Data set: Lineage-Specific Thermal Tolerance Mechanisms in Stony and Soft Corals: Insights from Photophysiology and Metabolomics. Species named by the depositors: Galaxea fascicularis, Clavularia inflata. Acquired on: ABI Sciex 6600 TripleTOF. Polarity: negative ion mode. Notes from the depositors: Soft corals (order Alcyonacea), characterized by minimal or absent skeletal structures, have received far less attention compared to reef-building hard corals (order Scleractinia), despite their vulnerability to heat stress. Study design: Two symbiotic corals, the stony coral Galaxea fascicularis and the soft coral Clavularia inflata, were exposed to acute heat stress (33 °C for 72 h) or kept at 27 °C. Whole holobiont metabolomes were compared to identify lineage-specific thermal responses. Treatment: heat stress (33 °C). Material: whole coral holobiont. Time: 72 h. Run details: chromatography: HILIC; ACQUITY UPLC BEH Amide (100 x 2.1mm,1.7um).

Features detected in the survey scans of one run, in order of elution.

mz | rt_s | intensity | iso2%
82.030 | 239 | 2.9e6 | -
152.039 | 239 | 1.1e6 | -
256.086 | 240 | 8.5e6 | -
136.991 | 240 | 5.2e6 | -
608.357 | 240 | 3.3e6 | -
239.071 | 240 | 2.4e6 | -
80.965 | 240 | 2.2e6 | -
279.003 | 240 | 1.9e6 | 18
294.981 | 240 | 1.6e6 | -
232.042 | 240 | 1.5e6 | -
197.013 | 240 | 9.4e5 | -
303.233 | 240 | 8.0e5 | -
234.038 | 240 | 6.4e5 | -
259.061 | 240 | 5.4e5 | -
79.957 | 240 | 5.3e5 | -
452.211 | 241 | 9.4e5 | -
436.993 | 241 | 9.4e5 | -
242.052 | 241 | 5.1e5 | -
421.015 | 241 | 4.9e5 | -
156.067 | 241 | 8.9e5 | -
221.067 | 241 | 7.7e5 | -
87.020 | 243 | 4.8e6 | -
82.041 | 244 | 4.7e6 | -
245.013 | 244 | 7.9e5 | -
243.062 | 245 | 7.9e5 | -
128.892 | 245 | 7.4e5 | -
130.889 | 245 | 6.9e5 | -
151.051 | 245 | 7.4e5 | -
124.040 | 245 | 5.4e5 | -
120.031 | 247 | 6.5e5 | -
87.020 | 248 | 4.9e6 | -
112.015 | 248 | 3.1e6 | -
242.078 | 248 | 6.2e5 | -
90.010 | 249 | 3.1e6 | -
116.929 | 249 | 3.1e6 | -
82.030 | 249 | 3.0e6 | -
183.016 | 249 | 1.9e6 | -
82.041 | 249 | 5.0e6 | -
166.037 | 250 | 7.6e5 | -
112.015 | 251 | 3.0e6 | -
